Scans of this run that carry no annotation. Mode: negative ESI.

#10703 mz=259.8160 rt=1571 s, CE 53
(234.1355 44); (221.8438 94); (186.8750 96);
(135.1297 54); (91.9920 100); (80.0606 36)

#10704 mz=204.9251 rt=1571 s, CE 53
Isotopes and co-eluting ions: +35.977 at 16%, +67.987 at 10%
(105.8862 8); (91.9926 12); (77.9543 7);
(71.9585 6); (61.9883 100)

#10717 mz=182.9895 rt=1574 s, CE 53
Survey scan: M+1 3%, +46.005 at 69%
(112.9870 28); (68.9958 100)

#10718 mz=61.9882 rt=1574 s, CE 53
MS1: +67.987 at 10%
(61.9884 100)

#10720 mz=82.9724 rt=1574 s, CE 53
(72.4703 82); (71.2277 86); (68.3252 89);
(66.2211 82); (61.2121 85); (56.0337 92);
(54.8727 84); (53.8897 100)

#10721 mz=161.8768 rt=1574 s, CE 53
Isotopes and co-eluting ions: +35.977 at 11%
(161.8772 57); (143.8666 100); (118.0314 12);
(91.9933 18)

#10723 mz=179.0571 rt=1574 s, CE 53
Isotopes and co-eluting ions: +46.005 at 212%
(157.9165 35); (149.8906 34); (129.1306 30);
(91.9897 57); (84.9914 71); (59.0138 100)

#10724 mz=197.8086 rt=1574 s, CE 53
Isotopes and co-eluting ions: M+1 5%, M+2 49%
(162.8408 10); (151.2372 7); (150.2106 8);
(141.4326 8); (126.4126 7); (75.1982 8);
(66.7386 8); (62.1986 6); (61.9883 100)

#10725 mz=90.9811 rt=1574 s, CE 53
(79.7446 100); (71.9795 86); (65.0453 80);
(51.1963 81)

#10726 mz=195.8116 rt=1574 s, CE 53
(160.8438 63); (146.0838 23); (103.9214 29);
(99.0454 25); (91.9919 46); (85.0494 19);
(72.0889 18); (61.9884 100)

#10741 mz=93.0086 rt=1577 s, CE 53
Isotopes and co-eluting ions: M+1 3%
(89.6820 72); (81.1314 68); (65.6664 53);
(65.1997 61); (65.0146 100); (50.5068 55)

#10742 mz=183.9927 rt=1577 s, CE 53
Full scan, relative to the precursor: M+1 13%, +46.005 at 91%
(113.9904 16); (112.9869 8); (69.9993 50);
(69.9637 4); (68.9958 100); (57.9756 13)

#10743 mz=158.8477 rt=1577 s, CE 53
(158.8478 100); (125.1285 16); (116.0894 14);
(68.9961 15)

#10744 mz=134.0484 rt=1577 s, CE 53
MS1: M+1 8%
(134.0488 100); (107.0375 38); (91.9905 18);
(84.1971 19); (71.3868 18); (58.7709 15);
(51.6211 15)

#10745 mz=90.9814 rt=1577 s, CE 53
(81.8662 92); (63.7775 100); (62.5519 83);
(54.1290 88)

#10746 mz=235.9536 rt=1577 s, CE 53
(171.1850 6); (157.9363 5); (102.8774 5);
(86.9014 5); (61.9883 100); (50.9360 5)

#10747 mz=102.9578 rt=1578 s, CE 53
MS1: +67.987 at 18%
(99.4241 80); (93.9269 70); (91.9922 100);
(61.9884 99); (54.3616 58)

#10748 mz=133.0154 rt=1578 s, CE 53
(133.0157 19); (115.0051 30); (68.9957 100);
(68.9927 17)

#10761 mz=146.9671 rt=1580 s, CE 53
(61.9884 100)

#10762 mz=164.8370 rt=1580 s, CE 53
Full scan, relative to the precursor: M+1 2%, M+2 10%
(164.8372 100); (91.9897 9); (59.0390 4);
(53.9904 4)

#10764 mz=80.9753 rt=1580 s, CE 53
(78.2875 99); (77.5435 100); (50.0651 85)

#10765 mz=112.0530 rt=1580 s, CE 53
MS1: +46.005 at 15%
(112.0532 100); (73.2986 10); (71.5040 9)

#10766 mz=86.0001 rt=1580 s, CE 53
(86.0003 100); (69.7655 16); (61.4289 17);
(54.0336 15)

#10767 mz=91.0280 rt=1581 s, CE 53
(86.7318 97); (63.0609 87); (52.7867 100)

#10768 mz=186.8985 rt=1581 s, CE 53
(140.8546 4); (122.8959 40); (91.9914 10);
(68.9212 3); (61.9883 100); (60.9897 4)

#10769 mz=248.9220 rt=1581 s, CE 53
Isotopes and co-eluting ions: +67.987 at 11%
(99.9268 100); (94.9232 28); (91.9922 33);
(58.0731 27)

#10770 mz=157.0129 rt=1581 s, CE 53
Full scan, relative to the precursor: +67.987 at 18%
(94.3850 39); (91.9922 61); (89.0253 100);
(61.2825 44); (60.3248 34); (60.1125 30);
(59.4581 40); (59.1347 33); (56.7415 32)

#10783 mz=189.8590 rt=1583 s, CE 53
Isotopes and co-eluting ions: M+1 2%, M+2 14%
(189.8593 5); (161.8771 40); (143.8665 60);
(61.9884 100)

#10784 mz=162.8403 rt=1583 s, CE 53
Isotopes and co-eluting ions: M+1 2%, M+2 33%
(162.8405 100); (91.9936 2); (91.9884 2);
(61.9883 14)

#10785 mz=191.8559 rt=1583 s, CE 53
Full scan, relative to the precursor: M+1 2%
(191.8571 9); (163.8743 36); (145.8635 61);
(91.9918 4); (68.9247 3); (61.9883 100);
(60.0017 3)

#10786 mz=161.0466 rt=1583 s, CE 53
(155.0042 45); (91.9889 42); (73.0297 100);
(59.0138 50)

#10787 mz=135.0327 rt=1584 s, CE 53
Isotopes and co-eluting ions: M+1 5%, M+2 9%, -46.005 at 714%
(135.0328 92); (92.0263 100); (91.9949 12);
(91.9896 22); (89.0252 26); (66.0100 15);
(65.0146 42)

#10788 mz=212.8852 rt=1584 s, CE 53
(184.9037 25); (126.0425 9); (120.9005 100);
(61.9884 86)

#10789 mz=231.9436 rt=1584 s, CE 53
(206.7937 4); (191.1889 5); (182.0294 4);
(168.1407 4); (111.0176 4); (99.9267 15);
(61.9883 100)

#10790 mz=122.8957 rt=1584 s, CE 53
(94.9523 75); (91.9910 100); (75.5194 63);
(66.7409 59); (63.5917 73); (56.0660 61)

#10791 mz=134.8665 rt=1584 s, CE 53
(134.8670 100); (92.0263 78); (91.9923 23);
(89.0250 12); (86.0901 9); (66.0098 16);
(65.0146 29); (61.0174 9)

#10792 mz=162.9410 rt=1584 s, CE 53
(158.0025 9); (117.9569 8); (61.9883 100)

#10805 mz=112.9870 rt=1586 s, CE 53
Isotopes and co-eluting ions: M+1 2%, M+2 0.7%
(112.9870 4); (68.9959 100)

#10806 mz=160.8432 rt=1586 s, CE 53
(160.8434 100); (155.8360 1); (151.8466 2);
(73.0297 2); (66.9816 1); (57.0229 1)

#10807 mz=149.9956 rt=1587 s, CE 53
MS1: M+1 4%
(149.9960 100); (145.0530 52); (91.9924 71);
(71.0021 42)

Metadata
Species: Mus musculus
Acquired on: Thermo Q Exactive Orbitrap
Time: 4 h after injection
Treatment: vehicle (saline)
Material: duodenum intestinal content
Sample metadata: chromatography: HILIC; Merck SeQuant ZIC-HILIC (150 x 2.1 mm, 5 µm); sample source: Intestinal content; treatment group: Vehicle
Dataset: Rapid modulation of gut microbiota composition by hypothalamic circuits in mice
